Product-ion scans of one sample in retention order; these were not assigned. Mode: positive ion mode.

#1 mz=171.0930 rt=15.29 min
{"productMz": [103.0536, 104.0486, 102.0418, 115.0498, 117.0654, 171.0923, 116.0461, 118.0581, 91.0508, 131.0590, 130.0658, 144.0936, 89.0324, 92.0523, 130.1226, 100.0812, 93.0380, 126.0377], "intensity": [999, 952, 330, 291, 251, 249, 147, 138, 96, 91, 84, 84, 79, 79, 78, 76, 73, 73]}

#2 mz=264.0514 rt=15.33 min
{"productMz": [130.0717, 132.0715, 262.0950, 134.0665, 103.0645, 121.0988, 216.8854, 250.1055, 262.1870, 95.0269, 189.0953, 120.1552, 261.9092, 145.9559, 237.7659], "intensity": [999, 535, 504, 383, 343, 343, 313, 293, 252, 242, 192, 161, 131, 101, 81]}

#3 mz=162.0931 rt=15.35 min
{"productMz": [105.0690, 92.0443, 120.0416, 107.0574, 103.0473], "intensity": [999, 385, 333, 326, 303]}

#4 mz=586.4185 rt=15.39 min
{"productMz": [569.3915, 586.4119, 584.2186, 570.3871, 287.2201, 285.1118, 324.0815, 349.1619, 583.3043, 260.0894, 508.1543, 406.1833, 571.1667, 337.0863, 442.1708, 274.1019, 429.1394, 421.0805], "intensity": [999, 630, 387, 329, 202, 178, 176, 174, 169, 165, 165, 162, 162, 160, 160, 158, 158, 156]}

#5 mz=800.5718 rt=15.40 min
{"productMz": [422.2851, 396.3060, 423.2903, 369.2358, 343.2600, 397.3191, 351.2313, 398.3271, 352.2330, 307.2372, 325.2410, 785.5174, 784.5547, 347.0795, 361.2817, 407.2798, 401.2699, 495.1858], "intensity": [999, 751, 627, 575, 560, 446, 405, 341, 243, 203, 184, 184, 165, 164, 162, 150, 126, 124]}

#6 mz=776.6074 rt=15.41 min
{"productMz": [396.3076, 761.5854, 327.2643, 401.2606, 398.3220, 343.2605, 345.2669, 328.2723, 397.3120, 344.2698, 399.3166, 759.5614, 325.2392, 762.5810, 363.2853, 309.2626, 760.5529, 326.1447], "intensity": [999, 707, 679, 500, 489, 442, 405, 310, 278, 241, 167, 154, 139, 123, 115, 111, 110, 97]}

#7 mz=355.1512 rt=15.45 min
{"productMz": [271.0928, 355.1562, 91.0505, 160.0769, 272.0852, 194.0614, 120.0762, 161.0812, 337.1634, 353.1957, 130.0697, 321.1861, 326.1296, 273.0739, 114.0946, 92.0592, 249.0755, 124.0401], "intensity": [999, 981, 644, 267, 186, 176, 151, 122, 119, 105, 90, 83, 81, 78, 68, 67, 61, 58]}

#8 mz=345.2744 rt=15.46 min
{"productMz": [313.0980, 327.2719, 328.2582, 295.0843, 267.0859, 266.0849, 293.2015, 314.1051, 105.0702, 343.1597, 268.0949, 107.0836, 131.0780, 326.1073, 130.0556, 311.2105, 285.0872, 95.0806], "intensity": [999, 538, 537, 307, 305, 234, 227, 227, 222, 179, 172, 164, 136, 129, 128, 123, 116, 114]}

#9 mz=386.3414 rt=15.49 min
{"productMz": [386.3410, 98.0920, 384.1442, 369.2344, 91.0438, 329.2955, 279.0903, 328.2959, 158.0554, 99.0999, 351.2449, 353.2456, 372.1281, 269.1621, 370.1683, 325.0973, 359.1351, 105.0741], "intensity": [999, 103, 19, 14, 11, 11, 10, 9, 9, 8, 8, 8, 7, 7, 7, 6, 6, 6]}

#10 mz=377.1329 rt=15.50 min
{"productMz": [377.1318, 299.2084, 319.1892, 95.0472, 375.1396, 106.9991, 375.2295, 295.1198, 362.0974, 328.0760, 279.1007, 100.0248, 299.0490, 153.0626, 320.1842, 296.1376, 287.1208, 260.1039], "intensity": [999, 324, 81, 78, 65, 61, 55, 53, 52, 48, 47, 45, 41, 40, 38, 37, 36, 34]}

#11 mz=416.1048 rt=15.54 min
{"productMz": [416.1074, 130.0631, 398.2103, 414.1587, 289.1245, 272.1295, 105.0639, 289.2144, 357.1447, 414.3116, 354.0074, 326.1332, 317.1777, 361.2603, 381.0894, 398.0665, 356.0253, 104.0400], "intensity": [999, 183, 122, 102, 100, 95, 94, 87, 81, 77, 74, 69, 67, 67, 66, 66, 62, 61]}

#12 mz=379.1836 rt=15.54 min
{"productMz": [379.1858, 299.2124, 300.2128, 377.1349, 103.0376, 319.1852, 95.0515, 360.1599, 362.2247, 118.0642, 112.0820, 115.0526, 322.0982, 273.1172, 376.9742, 107.0069, 106.0351, 332.1287], "intensity": [999, 130, 47, 47, 27, 24, 22, 19, 19, 18, 17, 16, 14, 13, 13, 12, 11, 10]}

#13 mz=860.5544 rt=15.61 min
{"productMz": [394.1630, 437.1634, 485.2402, 555.1643, 433.3769, 383.4060, 610.2966, 300.0750, 485.0916, 831.3565, 293.0521, 527.3670, 844.1990, 449.0671, 548.2216, 456.1098, 477.1815, 368.1639], "intensity": [999, 963, 866, 843, 758, 650, 626, 602, 602, 590, 578, 554, 554, 542, 542, 529, 529, 518]}

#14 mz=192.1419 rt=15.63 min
{"productMz": [119.0470, 91.0507, 120.0504, 100.0711, 92.0533, 107.0027], "intensity": [999, 304, 128, 68, 47, 23]}

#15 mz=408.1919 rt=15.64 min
{"productMz": [408.1873, 325.2440, 370.2715, 389.1597, 295.1332, 309.0461, 406.2281, 143.0814, 321.0811, 327.1129, 388.2805, 307.2365, 146.0604, 303.1261, 277.0941, 323.1802, 110.0540, 320.1269], "intensity": [999, 156, 140, 130, 117, 117, 112, 104, 98, 98, 93, 91, 87, 86, 78, 78, 77, 76]}

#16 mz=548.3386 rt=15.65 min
{"productMz": [548.3380, 323.1740, 546.2948, 546.2686, 399.1711, 121.0633, 130.0641, 337.0626, 281.0840, 531.3382, 299.1266, 422.2054, 530.1936, 545.2985, 403.1570, 158.0573, 256.1071, 386.1649], "intensity": [999, 88, 70, 62, 54, 52, 51, 51, 49, 47, 46, 46, 46, 45, 44, 42, 42, 42]}

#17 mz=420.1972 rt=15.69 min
{"productMz": [336.1397, 291.1187, 119.0473, 369.2369, 387.2344, 293.1018, 418.1994, 305.0558, 120.0379, 351.2232, 91.0507, 130.0642, 313.0955, 401.1673, 263.1119, 399.2113, 383.2717, 402.1761], "intensity": [999, 768, 633, 425, 366, 207, 201, 199, 192, 188, 183, 175, 164, 164, 161, 153, 150, 148]}

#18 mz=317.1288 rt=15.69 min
{"productMz": [317.1287, 283.1885, 265.1798, 129.0561, 133.0497, 121.1046, 266.1828, 288.1087, 107.0441, 287.1235, 284.1872, 272.1028, 105.0602, 97.0606, 268.1181, 130.0617, 254.1024, 103.0525], "intensity": [999, 466, 272, 201, 136, 86, 62, 55, 54, 54, 53, 51, 49, 48, 46, 45, 43, 42]}

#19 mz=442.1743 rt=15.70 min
{"productMz": [359.1019, 387.2444, 343.2335, 361.2397, 352.2221, 340.1102, 388.2543, 325.2043, 369.2365, 351.2274, 360.1160, 422.2513, 440.2921, 370.2628, 107.0011, 309.2128, 405.2453, 302.1186], "intensity": [999, 699, 440, 400, 331, 330, 206, 189, 181, 178, 174, 154, 154, 135, 126, 112, 112, 108]}

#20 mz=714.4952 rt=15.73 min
{"productMz": [714.4912, 469.1996, 403.1477, 327.1535, 712.3578, 711.2873, 682.2431, 712.2697, 423.1519, 400.1681, 355.2507, 442.1825, 623.1608, 293.1762, 330.0787, 406.1367, 405.1364, 274.0829], "intensity": [999, 13, 12, 12, 12, 11, 10, 10, 9, 9, 9, 8, 8, 8, 8, 8, 8, 8]}

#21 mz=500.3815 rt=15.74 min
{"productMz": [462.2681, 117.0893, 463.2733, 464.2864, 465.2775, 498.1453, 483.3613, 498.2421, 366.1636, 415.1667, 118.0710, 337.2629, 485.2646, 361.1220, 446.1667, 311.1161, 342.1719, 126.0843], "intensity": [999, 586, 460, 409, 343, 336, 292, 259, 229, 208, 184, 170, 166, 163, 163, 161, 161, 154]}

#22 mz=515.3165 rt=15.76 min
{"productMz": [462.2652, 463.2701, 480.2784, 464.2655, 481.2731, 337.2565, 126.0217, 107.0842, 513.2052, 482.2874, 498.2997, 130.0592, 108.0413, 499.2807, 355.2524, 105.0779], "intensity": [999, 328, 310, 138, 67, 53, 48, 34, 32, 32, 26, 24, 23, 22, 21, 21]}

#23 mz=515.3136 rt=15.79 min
{"productMz": [462.2675, 480.2769, 463.2660, 464.2644, 126.0214, 481.2811, 337.2522, 355.2509, 513.2769, 498.2809, 133.0955, 482.2821, 105.0722, 107.0930, 276.1099], "intensity": [999, 284, 245, 104, 83, 80, 76, 34, 31, 28, 27, 23, 23, 22, 20]}

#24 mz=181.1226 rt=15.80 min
{"productMz": [121.0585, 109.0936, 103.0490, 105.0883, 113.0542, 107.1058, 104.0442, 130.9969, 112.0680, 110.0569, 155.1145, 115.0467, 91.0477, 94.0479, 102.0725, 117.0648, 108.1388], "intensity": [999, 735, 528, 509, 509, 452, 424, 415, 377, 349, 320, 311, 273, 151, 151, 151, 85]}

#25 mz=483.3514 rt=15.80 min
{"productMz": [481.2988, 446.2788, 344.1051, 298.0918, 305.1300, 465.3013, 329.1037, 326.1238, 105.0340, 366.1628, 321.1967, 448.0927, 368.2173, 465.1672, 278.1160, 351.1270, 130.0714, 464.1515], "intensity": [999, 787, 558, 542, 463, 430, 407, 402, 391, 374, 368, 357, 352, 352, 341, 335, 329, 329]}

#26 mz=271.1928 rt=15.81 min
{"productMz": [105.0699, 269.0998, 133.1062, 113.0741, 135.0424, 116.0691, 132.0945, 254.1072, 253.0701, 108.0474, 135.0965, 97.0619, 136.0998, 164.0141, 98.0551, 91.0485, 99.0768, 118.0818], "intensity": [999, 846, 642, 510, 500, 489, 489, 459, 449, 438, 438, 428, 428, 428, 418, 398, 387, 367]}

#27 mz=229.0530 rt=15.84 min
{"productMz": [116.0492, 144.0444, 89.0339, 95.0808, 86.0049, 145.0492, 134.0569, 129.9994, 115.0574, 97.0937, 91.0463, 108.0698, 107.0804, 105.0714, 111.9822, 123.0962], "intensity": [999, 617, 134, 116, 62, 49, 38, 38, 32, 29, 28, 27, 26, 25, 21, 21]}

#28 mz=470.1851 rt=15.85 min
{"productMz": [326.1179, 470.1920, 327.1217, 397.3073, 415.3196, 330.1244, 283.0941, 298.1186, 270.1223, 328.1203, 468.1833, 380.2912, 311.1013, 297.1195, 338.1317, 299.1136, 255.1035, 398.3070], "intensity": [999, 318, 229, 140, 126, 110, 103, 78, 73, 59, 55, 54, 50, 46, 43, 41, 39, 38]}

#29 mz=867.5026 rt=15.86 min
{"productMz": [501.1650, 478.1299, 517.1572, 465.2127, 738.3389, 551.2106, 351.1998, 293.0010, 448.2151, 464.2382, 546.1682, 371.1102, 567.7366, 372.2565, 444.1671, 640.3428, 435.1404, 508.2466], "intensity": [999, 620, 601, 564, 546, 527, 518, 509, 481, 481, 453, 435, 435, 426, 398, 398, 389, 389]}

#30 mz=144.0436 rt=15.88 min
{"productMz": [112.0208, 116.0437, 113.0249, 90.0392, 117.0532, 114.0280], "intensity": [999, 958, 877, 459, 428, 367]}

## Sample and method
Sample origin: Bacteria (unidentified marine isolate)
Mass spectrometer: micrOTOF-Q II
Method: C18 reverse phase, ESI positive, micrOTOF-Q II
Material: bacterial culture extract
Extract: ethyl acetate
Medium: A1 liquid medium
Insecticidal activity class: C
Dataset: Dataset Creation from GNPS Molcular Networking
